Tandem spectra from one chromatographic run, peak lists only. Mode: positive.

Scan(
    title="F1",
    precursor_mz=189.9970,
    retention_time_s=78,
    data=[(59.050, 32), (68.984, 23), (82.015, 51), (86.994, 55), (88.954, 29), (100.025, 141), (105.005, 51), (110.010, 129), (118.037, 35), (122.963, 37), (124.960, 52), (128.019, 1000), (146.032, 249), (149.025, 110), (151.036, 42), (164.983, 137), (166.981, 226), (169.042, 28)]
)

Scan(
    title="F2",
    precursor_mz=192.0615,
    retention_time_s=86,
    data=[(59.050, 149), (68.984, 23), (82.014, 54), (86.994, 69), (100.025, 155), (105.004, 67), (110.009, 118), (111.012, 22), (118.037, 39), (128.019, 1000), (129.022, 162), (130.017, 118), (146.030, 237), (147.031, 34), (151.036, 42), (166.984, 41)]
)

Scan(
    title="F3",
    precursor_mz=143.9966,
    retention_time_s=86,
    data=[(56.966, 28), (59.061, 33), (62.930, 160), (79.019, 107), (81.071, 27), (84.960, 186), (88.025, 102), (102.971, 39), (103.957, 75), (120.025, 72), (121.966, 1000)]
)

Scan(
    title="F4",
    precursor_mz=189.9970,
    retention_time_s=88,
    data=[(59.050, 33), (82.015, 39), (86.994, 66), (88.954, 24), (100.025, 135), (105.005, 53), (110.009, 118), (118.035, 44), (122.963, 39), (124.960, 50), (128.019, 1000), (146.030, 242), (149.023, 101), (151.036, 40), (164.986, 156), (166.981, 236)]
)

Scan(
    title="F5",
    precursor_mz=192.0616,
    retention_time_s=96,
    data=[(59.050, 136), (68.984, 28), (82.015, 58), (86.994, 76), (100.025, 144), (105.004, 76), (110.010, 120), (111.012, 22), (118.035, 47), (128.019, 1000), (129.022, 163), (130.019, 133), (146.030, 218), (147.031, 45), (148.030, 23), (151.036, 43), (166.984, 35), (169.043, 22)]
)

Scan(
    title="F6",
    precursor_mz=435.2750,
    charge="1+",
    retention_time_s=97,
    data=[(72.082, 1000), (73.085, 39), (73.897, 46), (116.868, 40), (149.025, 152), (160.078, 256), (211.904, 38), (217.137, 350), (218.140, 48), (219.149, 606), (317.135, 55), (347.825, 43)]
)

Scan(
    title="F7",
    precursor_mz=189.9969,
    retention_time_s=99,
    data=[(59.050, 49), (82.014, 47), (86.993, 55), (100.025, 124), (105.005, 56), (110.009, 145), (118.037, 34), (122.963, 33), (124.961, 38), (128.019, 1000), (146.030, 203), (149.023, 96), (151.036, 45), (164.983, 154), (166.981, 234)]
)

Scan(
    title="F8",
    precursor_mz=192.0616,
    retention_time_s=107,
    data=[(59.050, 163), (68.984, 27), (82.014, 45), (86.994, 73), (100.025, 150), (101.027, 20), (105.004, 60), (110.010, 120), (118.035, 50), (128.019, 1000), (129.022, 169), (130.017, 119), (146.030, 196), (147.031, 40), (148.029, 27), (149.025, 21), (151.037, 45), (166.981, 37), (169.043, 21)]
)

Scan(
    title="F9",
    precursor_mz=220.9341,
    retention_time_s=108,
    data=[(72.081, 1000), (73.085, 77), (160.076, 339), (161.079, 73), (219.149, 125)]
)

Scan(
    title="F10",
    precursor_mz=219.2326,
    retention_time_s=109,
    data=[(72.081, 1000), (73.085, 51), (160.076, 337), (161.079, 31)]
)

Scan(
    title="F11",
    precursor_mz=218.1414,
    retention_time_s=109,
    data=[(72.081, 1000), (73.085, 29), (160.076, 348), (161.079, 24)]
)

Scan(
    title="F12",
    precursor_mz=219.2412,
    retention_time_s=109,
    data=[(72.082, 1000), (73.085, 48), (160.076, 341), (161.079, 37)]
)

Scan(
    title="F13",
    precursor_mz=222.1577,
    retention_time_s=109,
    data=[(72.081, 1000), (73.085, 446), (160.076, 115), (161.079, 362), (162.082, 48), (220.152, 170)]
)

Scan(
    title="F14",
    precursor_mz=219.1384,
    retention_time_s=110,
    data=[(72.082, 1000), (73.085, 46), (160.076, 329), (161.079, 38)]
)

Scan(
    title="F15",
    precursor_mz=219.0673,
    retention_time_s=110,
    data=[(72.081, 1000), (73.085, 43), (160.076, 330), (161.079, 39)]
)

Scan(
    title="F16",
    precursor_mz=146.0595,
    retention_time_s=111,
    data=[(62.930, 200), (64.928, 95), (84.960, 136), (92.118, 26), (97.009, 27), (103.957, 71), (105.954, 52), (121.966, 1000), (123.965, 683), (146.060, 100)]
)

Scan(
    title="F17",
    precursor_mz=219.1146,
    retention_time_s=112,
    data=[(72.082, 1000), (73.085, 44), (160.076, 326), (161.079, 30)]
)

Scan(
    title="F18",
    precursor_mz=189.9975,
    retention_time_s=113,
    data=[(59.050, 36), (82.015, 61), (86.994, 71), (100.025, 150), (105.005, 52), (110.009, 125), (118.037, 41), (122.963, 35), (124.960, 57), (128.019, 1000), (146.030, 246), (149.024, 77), (151.036, 45), (153.092, 21), (164.983, 142), (166.981, 216)]
)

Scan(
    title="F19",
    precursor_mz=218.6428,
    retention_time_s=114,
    data=[(72.082, 1000), (73.085, 43), (160.076, 316), (161.081, 30)]
)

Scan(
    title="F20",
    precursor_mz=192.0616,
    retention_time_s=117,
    data=[(59.050, 148), (68.984, 24), (82.014, 55), (86.993, 89), (100.025, 144), (101.027, 25), (105.004, 71), (110.010, 128), (118.035, 41), (128.019, 1000), (129.021, 158), (130.018, 113), (146.030, 208), (147.033, 37), (148.029, 22), (151.036, 36), (166.981, 39)]
)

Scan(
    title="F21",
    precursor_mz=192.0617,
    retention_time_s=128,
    data=[(59.050, 145), (68.984, 22), (82.015, 56), (86.994, 74), (100.025, 144), (102.023, 21), (105.004, 62), (110.009, 115), (118.035, 46), (128.019, 1000), (129.022, 141), (130.018, 119), (146.030, 227), (147.031, 36), (151.036, 34), (166.981, 35)]
)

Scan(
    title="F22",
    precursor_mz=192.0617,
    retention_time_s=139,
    data=[(59.050, 141), (68.984, 22), (82.014, 56), (86.994, 66), (100.025, 157), (105.004, 60), (110.009, 124), (118.035, 37), (128.019, 1000), (129.020, 159), (130.018, 123), (146.030, 224), (147.033, 32), (148.029, 27), (151.036, 45), (166.982, 31)]
)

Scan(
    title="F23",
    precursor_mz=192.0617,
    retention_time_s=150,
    data=[(59.050, 129), (68.984, 23), (82.015, 49), (86.994, 65), (100.025, 147), (105.004, 71), (110.010, 120), (118.035, 60), (128.019, 1000), (129.022, 143), (130.019, 121), (146.032, 192), (147.033, 37), (148.028, 27), (149.025, 21), (151.036, 42), (166.982, 30)]
)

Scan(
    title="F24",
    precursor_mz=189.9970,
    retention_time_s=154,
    data=[(59.050, 29), (82.015, 30), (86.994, 57), (100.025, 129), (105.004, 71), (110.010, 127), (118.035, 42), (122.963, 32), (124.960, 57), (128.019, 1000), (146.030, 233), (149.023, 94), (151.036, 46), (164.983, 149), (166.981, 195)]
)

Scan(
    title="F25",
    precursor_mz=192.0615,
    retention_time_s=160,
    data=[(59.050, 143), (68.984, 25), (82.015, 49), (86.994, 79), (100.025, 146), (102.023, 22), (105.004, 75), (110.010, 123), (118.035, 35), (128.019, 1000), (129.022, 173), (130.017, 130), (146.030, 217), (147.031, 44), (148.029, 24), (151.036, 50), (166.982, 40)]
)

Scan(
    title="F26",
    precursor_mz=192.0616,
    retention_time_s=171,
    data=[(59.050, 121), (68.984, 23), (82.015, 57), (86.994, 68), (100.025, 131), (105.004, 75), (110.010, 116), (118.035, 54), (128.019, 1000), (129.022, 145), (130.019, 113), (146.030, 224), (147.031, 44), (148.029, 31), (151.036, 52), (166.984, 34)]
)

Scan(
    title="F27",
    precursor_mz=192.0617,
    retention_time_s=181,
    data=[(59.050, 138), (68.984, 23), (82.014, 43), (86.994, 70), (100.025, 147), (101.027, 23), (105.004, 72), (110.010, 117), (118.035, 45), (128.019, 1000), (129.022, 162), (130.018, 123), (146.030, 210), (147.033, 31), (148.029, 22), (151.036, 50), (166.981, 35)]
)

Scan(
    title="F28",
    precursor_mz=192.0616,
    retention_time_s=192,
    data=[(59.050, 132), (68.983, 26), (82.014, 55), (86.994, 80), (100.025, 159), (102.023, 22), (105.004, 80), (110.009, 118), (118.035, 47), (128.019, 1000), (129.022, 150), (130.017, 121), (146.030, 222), (147.033, 42), (148.029, 27), (151.036, 54), (166.982, 40)]
)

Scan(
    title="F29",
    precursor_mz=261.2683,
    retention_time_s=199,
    data=[(72.081, 1000), (73.085, 53), (160.076, 245), (161.079, 33), (202.086, 167), (203.090, 25)]
)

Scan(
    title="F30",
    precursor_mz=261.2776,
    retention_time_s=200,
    data=[(72.082, 1000), (73.085, 45), (160.076, 259), (161.079, 29), (202.086, 149), (203.090, 28)]
)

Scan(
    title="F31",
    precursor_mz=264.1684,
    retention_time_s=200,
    data=[(72.081, 1000), (73.085, 365), (160.076, 120), (161.079, 232), (162.082, 33), (202.086, 40), (203.090, 159), (204.092, 31), (262.163, 373)]
)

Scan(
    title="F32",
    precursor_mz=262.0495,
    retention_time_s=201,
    data=[(72.082, 1000), (73.085, 50), (160.076, 250), (161.079, 38), (202.086, 156), (203.090, 25)]
)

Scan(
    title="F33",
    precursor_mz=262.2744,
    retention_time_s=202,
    data=[(72.081, 1000), (73.086, 56), (160.076, 274), (161.079, 40), (202.086, 158), (203.092, 31)]
)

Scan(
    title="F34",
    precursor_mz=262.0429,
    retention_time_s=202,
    data=[(72.081, 1000), (73.085, 57), (160.076, 235), (161.079, 29), (202.086, 161), (203.089, 37)]
)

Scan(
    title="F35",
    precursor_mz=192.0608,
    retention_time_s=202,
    data=[(59.050, 108), (68.984, 31), (82.015, 50), (86.994, 73), (100.025, 144), (105.005, 61), (110.009, 120), (118.036, 47), (128.019, 1000), (129.022, 163), (130.017, 117), (146.030, 230), (147.031, 41), (148.028, 27), (151.036, 58)]
)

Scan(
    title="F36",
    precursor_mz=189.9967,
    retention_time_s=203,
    data=[(59.050, 27), (68.984, 21), (82.015, 44), (86.994, 52), (100.025, 112), (105.004, 43), (110.009, 126), (118.037, 35), (122.962, 33), (124.960, 32), (128.019, 1000), (146.030, 210), (149.023, 77), (151.036, 46), (164.983, 110), (166.981, 161)]
)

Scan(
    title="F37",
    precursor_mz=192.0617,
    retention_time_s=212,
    data=[(59.050, 117), (68.984, 23), (82.014, 59), (86.994, 73), (100.025, 134), (101.027, 23), (105.004, 71), (110.010, 113), (111.011, 21), (118.037, 38), (128.019, 1000), (129.022, 148), (130.018, 115), (146.030, 211), (147.033, 34), (148.028, 26), (151.036, 56), (166.982, 35)]
)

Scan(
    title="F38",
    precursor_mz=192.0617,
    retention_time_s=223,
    data=[(59.050, 109), (68.984, 30), (82.015, 56), (86.994, 75), (100.025, 148), (105.004, 72), (110.010, 135), (118.035, 49), (128.019, 1000), (129.022, 156), (130.019, 114), (146.030, 200), (147.031, 35), (151.036, 63), (166.982, 42)]
)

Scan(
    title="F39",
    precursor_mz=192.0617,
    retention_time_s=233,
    data=[(59.050, 111), (68.983, 26), (82.014, 56), (86.994, 80), (100.025, 150), (105.004, 64), (110.009, 122), (118.037, 46), (128.019, 1000), (129.022, 153), (130.018, 128), (146.030, 223), (147.031, 38), (148.029, 28), (151.036, 65), (166.981, 28)]
)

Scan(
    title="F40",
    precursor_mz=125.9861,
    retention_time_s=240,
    data=[(55.055, 32), (58.066, 39), (65.064, 28), (65.918, 32), (81.071, 172), (83.062, 30), (84.961, 351), (92.119, 32), (102.971, 50), (106.066, 35), (124.041, 67), (124.078, 204), (124.087, 1000)]
)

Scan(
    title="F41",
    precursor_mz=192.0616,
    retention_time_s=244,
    data=[(59.050, 128), (68.984, 33), (82.014, 55), (86.994, 67), (100.025, 157), (101.027, 20), (105.004, 78), (110.010, 125), (118.035, 39), (128.019, 1000), (129.020, 161), (130.018, 105), (146.030, 223), (147.031, 50), (148.029, 25), (151.036, 59), (166.982, 30)]
)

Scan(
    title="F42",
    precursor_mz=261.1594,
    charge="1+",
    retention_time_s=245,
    data=[(72.082, 1000), (73.085, 41), (90.977, 644), (101.061, 37), (141.927, 30), (148.877, 30), (160.078, 292), (202.089, 45), (219.095, 32), (220.938, 41), (230.240, 35), (230.756, 37), (251.197, 32)]
)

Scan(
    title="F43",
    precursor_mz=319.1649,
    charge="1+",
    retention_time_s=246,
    data=[(72.082, 1000), (120.106, 37), (176.073, 352), (180.928, 35), (218.083, 62), (229.848, 39), (251.125, 35), (260.095, 134)]
)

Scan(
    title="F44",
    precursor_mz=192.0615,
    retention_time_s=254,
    data=[(59.050, 108), (68.984, 29), (82.015, 51), (86.994, 74), (100.025, 138), (105.004, 63), (110.009, 113), (118.035, 43), (128.019, 1000), (129.022, 163), (130.018, 108), (146.030, 225), (147.031, 41), (148.029, 28), (151.036, 52), (166.984, 32)]
)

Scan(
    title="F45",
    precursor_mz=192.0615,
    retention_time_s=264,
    data=[(59.050, 109), (68.984, 30), (82.014, 62), (86.994, 77), (100.025, 150), (105.004, 76), (110.010, 130), (118.035, 41), (128.019, 1000), (129.020, 161), (130.017, 119), (146.030, 216), (147.031, 42), (148.029, 32), (151.035, 60), (166.984, 43)]
)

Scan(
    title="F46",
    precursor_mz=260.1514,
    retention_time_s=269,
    data=[(57.071, 28), (60.082, 37), (72.082, 1000), (73.085, 26), (90.977, 548), (111.082, 23), (159.069, 43), (160.078, 122), (172.801, 26), (202.072, 25), (202.089, 90), (220.937, 36), (236.049, 54), (238.046, 37), (260.154, 41)]
)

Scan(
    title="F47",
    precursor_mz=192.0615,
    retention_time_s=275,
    data=[(59.050, 103), (68.984, 30), (82.015, 55), (86.994, 75), (100.025, 148), (105.004, 79), (110.009, 133), (111.011, 21), (118.035, 47), (128.019, 1000), (129.022, 165), (130.018, 115), (146.030, 219), (147.033, 32), (148.029, 25), (151.036, 61), (166.982, 35)]
)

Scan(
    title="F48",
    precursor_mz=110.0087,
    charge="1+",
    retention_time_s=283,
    data=[(67.055, 465), (69.046, 188), (81.071, 158), (108.082, 1000)]
)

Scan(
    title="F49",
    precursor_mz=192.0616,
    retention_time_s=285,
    data=[(59.050, 92), (68.984, 28), (82.014, 50), (86.994, 67), (100.025, 140), (101.027, 21), (105.005, 66), (110.010, 127), (118.035, 46), (128.019, 1000), (129.022, 150), (130.017, 108), (146.030, 218), (147.033, 34), (148.027, 21), (151.036, 62), (166.981, 30)]
)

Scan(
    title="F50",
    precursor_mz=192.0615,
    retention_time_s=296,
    data=[(59.050, 115), (68.984, 37), (82.015, 63), (86.994, 68), (100.025, 164), (101.026, 25), (105.004, 71), (110.009, 136), (118.035, 43), (128.019, 1000), (129.020, 158), (130.018, 127), (146.030, 226), (147.033, 41), (148.029, 28), (151.036, 58), (166.982, 28)]
)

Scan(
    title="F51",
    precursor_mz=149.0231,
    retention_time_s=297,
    data=[(59.050, 45), (64.928, 199), (73.066, 69), (82.015, 24), (86.993, 70), (89.060, 330), (100.025, 203), (105.005, 83), (105.955, 56), (110.010, 52), (118.036, 60), (121.030, 41), (123.965, 1000), (124.969, 46), (124.978, 22), (128.019, 494), (134.061, 21), (146.032, 106), (146.982, 45), (149.023, 183)]
)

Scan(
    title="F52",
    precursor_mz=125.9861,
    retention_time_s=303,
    data=[(56.008, 26), (81.067, 42), (81.071, 200), (83.995, 25), (84.960, 267), (98.051, 28), (99.082, 47), (106.066, 33), (124.041, 61), (124.078, 262), (124.089, 1000)]
)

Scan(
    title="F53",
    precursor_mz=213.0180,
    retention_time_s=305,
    data=[(83.005, 32), (84.960, 828), (88.076, 474), (88.953, 1000), (95.087, 46), (102.972, 153), (106.963, 231), (120.981, 41), (121.103, 34), (124.975, 44), (125.987, 262), (129.980, 100), (133.088, 40), (135.119, 41), (143.997, 405), (147.990, 302), (162.010, 42), (195.124, 64), (195.140, 64)]
)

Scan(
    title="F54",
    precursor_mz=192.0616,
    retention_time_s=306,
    data=[(59.050, 100), (68.984, 30), (82.015, 51), (86.994, 63), (100.025, 151), (105.004, 72), (110.010, 112), (118.035, 44), (128.019, 1000), (129.022, 176), (130.019, 113), (146.030, 216), (147.031, 34), (148.029, 27), (151.036, 64), (166.981, 23)]
)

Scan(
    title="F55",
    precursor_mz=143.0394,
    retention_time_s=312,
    data=[(56.966, 21), (59.061, 36), (62.930, 135), (70.014, 26), (79.019, 139), (88.024, 125), (103.957, 73), (120.025, 31), (121.966, 1000)]
)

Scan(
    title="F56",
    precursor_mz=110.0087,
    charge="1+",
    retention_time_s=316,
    data=[(67.055, 520), (69.046, 197), (70.066, 210), (108.081, 1000)]
)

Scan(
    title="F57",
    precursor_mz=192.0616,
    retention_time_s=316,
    data=[(59.050, 96), (68.984, 29), (82.015, 62), (86.994, 73), (100.025, 146), (105.004, 75), (110.010, 117), (111.011, 25), (118.035, 52), (128.019, 1000), (129.022, 153), (130.018, 107), (146.030, 239), (147.031, 34), (148.029, 27), (151.035, 68), (166.982, 26)]
)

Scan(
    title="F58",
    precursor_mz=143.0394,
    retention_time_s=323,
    data=[(59.061, 41), (62.930, 141), (70.014, 24), (79.019, 124), (88.024, 111), (103.957, 86), (120.024, 33), (121.966, 1000)]
)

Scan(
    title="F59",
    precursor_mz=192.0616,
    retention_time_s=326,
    data=[(59.050, 99), (68.984, 29), (82.014, 47), (86.994, 78), (100.025, 140), (105.004, 78), (110.009, 138), (118.035, 53), (128.019, 1000), (129.020, 156), (130.017, 129), (146.030, 250), (147.031, 36), (148.027, 31), (151.036, 70), (166.982, 33)]
)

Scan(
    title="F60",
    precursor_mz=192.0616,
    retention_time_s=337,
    data=[(59.050, 98), (68.984, 25), (82.015, 55), (86.994, 72), (100.025, 154), (105.005, 78), (110.009, 129), (118.035, 51), (128.019, 1000), (129.022, 165), (130.018, 129), (146.030, 240), (147.033, 44), (151.035, 69), (166.983, 22)]
)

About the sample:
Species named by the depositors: Law enforcement seizures, Powder
Extract: methanol
Material: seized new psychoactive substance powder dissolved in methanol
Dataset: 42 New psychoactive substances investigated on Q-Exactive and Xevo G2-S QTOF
